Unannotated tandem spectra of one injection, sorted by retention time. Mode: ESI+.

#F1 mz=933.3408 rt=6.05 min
638.237 , 4
637.235 , 11
622.227 , 2
621.226 , 11
620.228 , 37
619.224 , 100
469.047 , 8

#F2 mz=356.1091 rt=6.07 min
311.080 , 6
285.064 , 6
267.053 , 4
215.022 , 14
197.011 , 11
181.038 , 2
179.001 , 7
163.027 , 2
160.991 , 3
150.063 , 5
149.060 , 100
119.049 , 9
106.037 , 3
105.034 , 48

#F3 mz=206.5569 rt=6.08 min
198.017 , 4
197.011 , 82
180.004 , 6
179.002 , 43
168.994 , 3
160.991 , 24
150.984 , 14
117.003 , 4
106.039 , 5
105.034 , 100
95.050 , 12
77.041 , 9

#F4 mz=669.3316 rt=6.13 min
669.331 , 19
667.302 , 4
399.077 , 3
392.240 , 9
391.236 , 34
389.223 , 2
377.222 , 2
374.228 , 27
373.226 , 100
371.212 , 7
359.175 , 5
356.218 , 3
355.215 , 16
353.198 , 2
353.076 , 5
338.108 , 3
337.105 , 9
227.124 , 3

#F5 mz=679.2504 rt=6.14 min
677.443 , 4
391.084 , 2
367.140 , 3
366.138 , 19
365.136 , 100
363.120 , 3
338.107 , 10
337.104 , 45

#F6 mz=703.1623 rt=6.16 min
701.371 , 4
667.310 , 2
425.067 , 3
411.054 , 2
410.053 , 4
409.053 , 34
408.059 , 20
407.056 , 100
393.266 , 2
391.083 , 4
391.041 , 7
390.047 , 4
389.226 , 2
389.047 , 19
387.216 , 4
371.203 , 3
365.136 , 5
338.112 , 2
337.105 , 9
285.063 , 3
267.055 , 3
245.141 , 2
227.126 , 2
215.022 , 3
197.013 , 3
149.059 , 4

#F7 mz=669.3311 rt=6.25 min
669.328 , 19
667.312 , 2
396.242 , 2
392.239 , 7
391.236 , 36
375.230 , 3
374.230 , 22
373.225 , 100
371.211 , 10
359.170 , 2
356.221 , 4
355.215 , 17
353.149 , 4
353.093 , 3
338.108 , 12
337.104 , 75
261.102 , 2

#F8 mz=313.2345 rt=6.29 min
313.234 , 11
293.211 , 3
249.065 , 4
215.023 , 2
193.001 , 3
174.990 , 2
150.064 , 5
149.059 , 100
106.036 , 2
105.034 , 35

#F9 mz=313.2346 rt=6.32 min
313.235 , 14
293.212 , 4
249.064 , 2
150.063 , 7
149.060 , 100
105.034 , 36

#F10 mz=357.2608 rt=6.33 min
357.261 , 100
355.284 , 3
333.120 , 2
303.099 , 1
267.074 , 3
253.054 , 1
250.069 , 1
249.064 , 10
249.016 , 1
247.032 , 2
231.055 , 3
215.025 , 2
197.010 , 1
193.001 , 2
174.991 , 1
163.074 , 5
156.980 , 1
149.059 , 3
105.034 , 6

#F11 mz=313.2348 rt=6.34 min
313.235 , 12
150.063 , 7
149.060 , 100
106.038 , 2
105.034 , 36

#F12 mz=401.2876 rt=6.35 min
401.287 , 100
399.308 , 2
399.074 , 1
371.083 , 1
346.149 , 1
345.144 , 3
289.087 , 1
286.066 , 1
285.062 , 1
271.069 , 1
267.056 , 1
215.022 , 3
197.012 , 1
179.001 , 1
163.076 , 1
149.058 , 3
133.970 , 1
105.034 , 3

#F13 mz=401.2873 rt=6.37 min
401.287 , 100
399.308 , 2
399.248 , 1
399.189 , 1
345.143 , 5
296.099 , 1
289.082 , 1
285.062 , 1
271.068 , 2
215.022 , 4
198.012 , 1
197.011 , 2
179.000 , 2
163.074 , 1
156.079 , 1
155.073 , 1
149.061 , 3
105.036 , 2

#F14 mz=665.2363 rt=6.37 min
353.123 , 3
352.123 , 21
351.120 , 100
338.108 , 17
337.104 , 72

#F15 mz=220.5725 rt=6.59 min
216.026 , 7
215.023 , 100
209.025 , 3
198.017 , 4
197.012 , 79
179.002 , 31
168.995 , 12
165.993 , 3
160.992 , 13
150.984 , 19
132.974 , 3
117.002 , 5
106.038 , 6
105.034 , 97
95.049 , 11
77.039 , 11

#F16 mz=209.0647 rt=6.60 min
197.012 , 44
179.002 , 28
160.991 , 5
149.060 , 22
106.038 , 6
105.035 , 100
95.050 , 14
77.040 , 11

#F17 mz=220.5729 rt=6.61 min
219.018 , 4
216.027 , 10
215.022 , 100
202.012 , 4
198.014 , 6
197.011 , 89
179.001 , 40
168.996 , 15
160.991 , 24
150.984 , 26
117.003 , 5
106.038 , 9
105.034 , 100
95.049 , 15

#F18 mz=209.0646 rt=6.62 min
197.011 , 32
179.002 , 21
160.988 , 9
149.059 , 40
106.036 , 10
105.072 , 5
105.034 , 100
95.049 , 9
77.040 , 7

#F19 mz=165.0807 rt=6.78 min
106.038 , 15
105.035 , 100
96.053 , 3
95.050 , 31
77.040 , 24

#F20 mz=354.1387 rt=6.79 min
303.070 , 4
200.046 , 3
199.045 , 9
164.078 , 4
163.076 , 37
149.058 , 3
145.061 , 3
106.038 , 10
105.034 , 100
95.049 , 3
91.054 , 3
77.039 , 3

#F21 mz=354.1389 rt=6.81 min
303.072 , 7
199.046 , 4
164.078 , 3
163.075 , 32
106.038 , 10
105.034 , 100
99.081 , 5
95.050 , 7

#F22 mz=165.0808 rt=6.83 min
106.038 , 15
105.036 , 100
96.052 , 3
95.050 , 36
78.043 , 3
77.040 , 26

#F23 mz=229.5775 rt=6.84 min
216.026 , 5
215.023 , 100
198.014 , 4
197.012 , 74
180.004 , 2
179.001 , 37
165.995 , 2
163.076 , 3
160.991 , 15
117.001 , 3
106.037 , 3
105.034 , 72
95.050 , 11
77.040 , 10

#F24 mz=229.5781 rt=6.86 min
216.026 , 6
215.023 , 100
199.021 , 3
198.015 , 2
197.012 , 62
179.002 , 42
160.992 , 16
117.002 , 2
106.038 , 6
105.034 , 78
95.049 , 11
77.041 , 5
56.968 , 3

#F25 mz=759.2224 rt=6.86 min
757.451 , 4
757.104 , 2
462.107 , 3
458.102 , 3
438.088 , 5
437.085 , 31
436.093 , 22
435.088 , 100
422.240 , 2
421.232 , 35
419.188 , 3
419.073 , 6
418.081 , 5
417.224 , 9
417.077 , 12
401.114 , 3
400.113 , 7
399.113 , 34
381.099 , 7
365.136 , 10
321.141 , 5
319.049 , 4
313.046 , 4
291.232 , 3
247.207 , 3
163.077 , 8
133.085 , 4
105.033 , 2

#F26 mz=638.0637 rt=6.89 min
635.447 , 5
539.289 , 5
495.257 , 12
451.233 , 16
407.206 , 19
373.231 , 10
365.143 , 6
363.177 , 7
356.220 , 8
355.219 , 34
338.211 , 28
337.208 , 100
337.110 , 12
319.197 , 21
291.235 , 15
248.210 , 5
247.207 , 24
221.142 , 8
210.120 , 8
177.115 , 22
166.092 , 12
147.082 , 7
146.096 , 7
144.078 , 20
133.087 , 47
121.066 , 17
102.067 , 6
89.061 , 29

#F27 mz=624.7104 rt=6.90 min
624.707 , 16
623.036 , 22
622.698 , 6
622.034 , 100
558.020 , 4
540.010 , 10
477.992 , 4
475.996 , 2
451.233 , 2
365.139 , 3
247.207 , 3
177.113 , 2
133.087 , 4
89.061 , 2

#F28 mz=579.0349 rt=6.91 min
539.298 , 13
495.268 , 33
451.243 , 51
407.215 , 47
366.151 , 18
365.146 , 14
363.189 , 20
338.118 , 13
291.238 , 41
247.212 , 63
221.143 , 18
188.108 , 13
177.117 , 54
166.095 , 34
165.094 , 15
147.084 , 13
144.080 , 38
134.092 , 13
133.090 , 100
124.085 , 22
121.068 , 55
102.070 , 14
89.062 , 69
87.047 , 13

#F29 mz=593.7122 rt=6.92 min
539.294 , 16
495.270 , 27
451.241 , 41
407.214 , 41
363.189 , 20
291.240 , 40
248.215 , 12
247.212 , 54
221.144 , 21
210.126 , 12
177.116 , 61
166.095 , 32
165.094 , 15
147.085 , 17
144.080 , 39
133.089 , 100
124.084 , 14
121.068 , 41
89.062 , 58
87.047 , 12
85.104 , 14

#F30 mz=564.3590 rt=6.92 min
562.508 , 24
562.412 , 17
561.504 , 58
561.413 , 53
495.268 , 36
451.241 , 49
407.214 , 41
291.240 , 27
277.104 , 18
247.211 , 64
221.144 , 18
188.109 , 14
177.117 , 74
166.096 , 20
165.095 , 18
149.063 , 15
147.085 , 19
144.081 , 40
133.089 , 100
121.068 , 58
102.071 , 16
89.063 , 73
85.105 , 14
73.033 , 14

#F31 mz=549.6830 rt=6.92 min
547.383 , 21
495.267 , 31
451.241 , 38
407.216 , 30
363.186 , 17
337.216 , 23
337.110 , 35
291.239 , 31
277.104 , 14
251.087 , 18
248.214 , 15
247.211 , 45
177.116 , 60
166.096 , 26
165.094 , 18
147.084 , 21
144.081 , 32
133.089 , 100
121.068 , 54
89.062 , 69
85.105 , 13

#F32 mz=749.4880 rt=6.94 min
749.479 , 100
747.977 , 2
747.479 , 4
746.978 , 7
746.471 , 8
495.275 , 2
452.253 , 1
451.248 , 4
407.220 , 3
363.191 , 2
292.246 , 1
291.243 , 8
248.218 , 2
247.216 , 10
221.147 , 2
210.125 , 2
188.110 , 2
177.119 , 8
166.097 , 5
165.097 , 3
155.106 , 1
149.101 , 1
147.086 , 2
144.083 , 5
133.091 , 14
124.086 , 2
121.070 , 3
89.064 , 7

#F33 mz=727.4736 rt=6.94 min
727.465 , 100
725.963 , 1
725.465 , 4
724.960 , 6
724.457 , 8
495.274 , 3
451.247 , 3
407.221 , 4
363.192 , 1
292.245 , 2
291.243 , 7
248.219 , 1
247.215 , 8
221.146 , 2
210.126 , 1
188.112 , 3
177.119 , 6
166.097 , 4
165.097 , 3
147.086 , 2
144.083 , 4
133.091 , 14
124.085 , 2
121.070 , 3
102.072 , 2
89.064 , 6
87.048 , 1
85.105 , 1

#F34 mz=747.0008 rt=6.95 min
495.276 , 19
484.391 , 21
483.389 , 37
451.249 , 24
407.219 , 21
363.192 , 9
292.246 , 9
291.244 , 53
248.218 , 10
247.215 , 68
221.147 , 15
210.125 , 11
188.111 , 16
177.119 , 56
175.104 , 10
166.097 , 24
165.098 , 18
147.086 , 14
146.101 , 9
144.083 , 32
133.091 , 100
131.076 , 8
124.086 , 11
121.070 , 22
102.072 , 7
89.064 , 56
87.048 , 12
85.105 , 9

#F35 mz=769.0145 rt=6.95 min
495.274 , 15
451.249 , 22
407.221 , 17
363.192 , 7
292.248 , 13
291.243 , 47
248.218 , 13
247.215 , 56
221.148 , 12
210.124 , 11
209.124 , 7
188.110 , 17
177.119 , 44
175.104 , 8
166.097 , 24
165.097 , 15
149.103 , 8
147.086 , 11
146.100 , 9
144.083 , 29
133.091 , 100
131.077 , 12
124.086 , 9
121.070 , 16
117.096 , 8
102.073 , 9
89.064 , 44
87.048 , 11

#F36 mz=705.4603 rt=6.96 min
705.455 , 100
703.952 , 1
703.452 , 3
702.952 , 6
702.447 , 9
495.279 , 2
451.250 , 3
407.223 , 3
366.154 , 2
365.151 , 11
291.244 , 5
248.219 , 1
247.217 , 8
221.150 , 2
210.127 , 1
188.111 , 1
177.120 , 5
166.098 , 3
165.099 , 2
147.087 , 2
144.084 , 4
133.092 , 12
124.087 , 2
121.071 , 3
102.073 , 1
89.064 , 7
87.048 , 1
85.106 , 2

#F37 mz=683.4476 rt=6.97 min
683.441 , 100
681.437 , 4
680.934 , 8
680.433 , 10
495.278 , 2
451.251 , 3
407.221 , 3
366.157 , 4
365.152 , 4
363.194 , 1
338.123 , 1
337.120 , 1
292.248 , 1
291.245 , 5
248.220 , 2
247.217 , 8
221.148 , 1
188.112 , 2
177.120 , 5
166.099 , 3
165.099 , 2
147.087 , 2
144.084 , 3
133.092 , 11
124.087 , 2
121.070 , 3
102.073 , 1
89.064 , 5

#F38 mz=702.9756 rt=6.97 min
539.312 , 7
495.277 , 20
451.251 , 24
407.223 , 25
365.152 , 34
363.196 , 10
292.249 , 9
291.245 , 49
273.233 , 7
248.222 , 12
247.217 , 69
221.149 , 12
209.126 , 8
188.113 , 14
177.120 , 55
175.104 , 10
166.099 , 27
165.098 , 17
149.103 , 8
147.087 , 15
144.084 , 36
133.092 , 100
124.087 , 12
121.069 , 22
102.073 , 8
89.064 , 46
87.049 , 8
85.106 , 9

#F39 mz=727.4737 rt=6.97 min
727.470 , 100
725.469 , 4
724.964 , 6
724.461 , 8
661.430 , 1
495.278 , 2
451.248 , 4
407.223 , 3
292.248 , 1
291.245 , 5
247.216 , 7
221.149 , 2
210.125 , 1
188.112 , 3
177.120 , 6
166.098 , 3
165.098 , 2
155.107 , 1
149.103 , 1
147.087 , 2
144.084 , 4
133.092 , 11
124.086 , 2
121.070 , 3
102.074 , 1
89.064 , 6
87.048 , 1
85.107 , 1

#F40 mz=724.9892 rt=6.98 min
669.413 , 11
495.279 , 16
451.250 , 24
423.217 , 8
408.221 , 9
407.223 , 25
365.151 , 14
363.193 , 8
292.249 , 15
291.245 , 55
248.220 , 14
247.217 , 68
221.148 , 18
210.128 , 15
188.113 , 18
177.121 , 55
166.098 , 24
165.100 , 17
149.103 , 14
147.087 , 15
144.084 , 33
133.092 , 100
131.076 , 8
124.087 , 16
121.070 , 24
89.064 , 54
87.049 , 13
85.106 , 8

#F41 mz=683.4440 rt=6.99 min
683.441 , 100
681.434 , 3
680.934 , 8
680.431 , 11
495.277 , 2
451.250 , 3
407.222 , 2
367.159 , 1
366.155 , 5
365.152 , 4
338.121 , 2
337.119 , 2
291.246 , 5
248.221 , 1
247.217 , 8
221.148 , 1
188.113 , 1
177.120 , 5
166.097 , 2
165.099 , 2
149.103 , 1
147.087 , 1
144.084 , 3
133.092 , 10
124.087 , 2
121.070 , 3
102.073 , 1
89.064 , 6

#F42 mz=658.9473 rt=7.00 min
495.278 , 21
451.249 , 27
423.218 , 12
407.221 , 28
363.193 , 13
292.247 , 10
291.245 , 59
261.120 , 9
248.220 , 14
247.216 , 74
221.149 , 20
210.129 , 10
188.112 , 15
177.120 , 59
175.104 , 9
166.098 , 28
165.098 , 27
155.106 , 9
149.103 , 9
147.087 , 21
144.084 , 38
133.092 , 100
124.087 , 13
121.070 , 36
102.073 , 14
89.064 , 62
87.048 , 11
85.107 , 13

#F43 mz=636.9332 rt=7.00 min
539.306 , 10
495.279 , 22
451.251 , 31
407.222 , 32
363.192 , 13
292.249 , 11
291.245 , 49
248.220 , 18
247.217 , 71
221.148 , 15
210.127 , 9
188.112 , 12
177.119 , 59
166.098 , 25
165.098 , 23
155.106 , 11
149.102 , 11
147.087 , 25
144.084 , 37
134.095 , 10
133.092 , 100
131.076 , 10
124.086 , 12
121.070 , 40
102.073 , 13
89.064 , 64
85.106 , 16

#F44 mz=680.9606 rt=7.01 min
677.473 , 3
495.277 , 5
451.249 , 7
407.221 , 6
367.160 , 4
366.154 , 18
365.152 , 100
363.195 , 3
338.124 , 8
337.119 , 46
292.247 , 3
291.245 , 12
248.221 , 3
247.215 , 19
221.148 , 5
210.127 , 4
188.112 , 4
177.120 , 13
175.105 , 3
166.098 , 8
165.099 , 4
147.087 , 6
144.084 , 10
133.092 , 24
124.088 , 3
121.071 , 6
102.073 , 3
89.064 , 13

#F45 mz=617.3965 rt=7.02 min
617.395 , 100
615.890 , 1
615.389 , 4
614.886 , 8
614.387 , 14
558.039 , 2
540.027 , 4
495.276 , 2
478.006 , 1
476.013 , 1
451.249 , 2
407.217 , 2
363.188 , 1
291.243 , 3
247.215 , 6
221.147 , 1
177.119 , 4
166.098 , 2
165.097 , 1
147.086 , 2
146.099 , 1
144.082 , 3
133.091 , 9
124.085 , 1
121.070 , 4
102.072 , 1
89.064 , 4
85.105 , 2

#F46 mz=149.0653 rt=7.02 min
149.065 , 20
106.051 , 10
105.039 , 100
95.054 , 39
77.043 , 22

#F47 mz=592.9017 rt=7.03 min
589.417 , 14
569.335 , 9
495.273 , 28
451.247 , 30
407.220 , 30
363.193 , 9
292.245 , 10
291.244 , 52
248.220 , 18
247.215 , 71
221.147 , 12
210.126 , 10
188.111 , 20
177.119 , 45
166.097 , 28
165.098 , 34
149.102 , 15
147.086 , 23
144.082 , 46
135.085 , 16
133.091 , 100
124.088 , 11
121.070 , 52
89.064 , 62
87.048 , 10
85.105 , 16
71.090 , 10

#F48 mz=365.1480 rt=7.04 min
365.147 , 100
275.159 , 3
243.107 , 5
215.027 , 8
149.068 , 6
105.038 , 12

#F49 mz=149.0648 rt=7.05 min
149.065 , 21
106.045 , 5
105.039 , 100
95.053 , 19
77.042 , 31

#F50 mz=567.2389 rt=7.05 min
567.239 , 100
564.349 , 1
495.277 , 1
451.247 , 1
446.203 , 3
445.199 , 12
407.217 , 1
363.189 , 1
348.127 , 3
347.122 , 18
291.241 , 1
247.215 , 2
233.086 , 3
221.145 , 1
177.119 , 2
166.097 , 1
165.096 , 1
149.065 , 1
147.086 , 1
144.081 , 1
134.095 , 1
133.091 , 3
121.068 , 1
89.063 , 2
87.047 , 1

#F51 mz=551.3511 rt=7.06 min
551.350 , 100
549.346 , 7
548.842 , 11
548.339 , 14
495.279 , 2
451.246 , 3
407.217 , 2
363.190 , 1
338.116 , 2
337.116 , 2
291.241 , 2
251.091 , 1
248.216 , 1
247.214 , 6
221.146 , 1
199.102 , 1
177.119 , 3
166.097 , 1
165.097 , 3
149.101 , 2
147.085 , 2
144.081 , 2
133.091 , 6
122.072 , 1
121.069 , 4
89.063 , 5
85.105 , 1
71.089 , 1

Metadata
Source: Homo sapiens
Mass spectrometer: maXis
Preparation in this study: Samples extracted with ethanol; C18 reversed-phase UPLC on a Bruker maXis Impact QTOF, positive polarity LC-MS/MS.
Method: C18 RP-UPLC maXis Impact positive mode
Material: oral cavity swab
Clinical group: healthy late preterm infant
Tags: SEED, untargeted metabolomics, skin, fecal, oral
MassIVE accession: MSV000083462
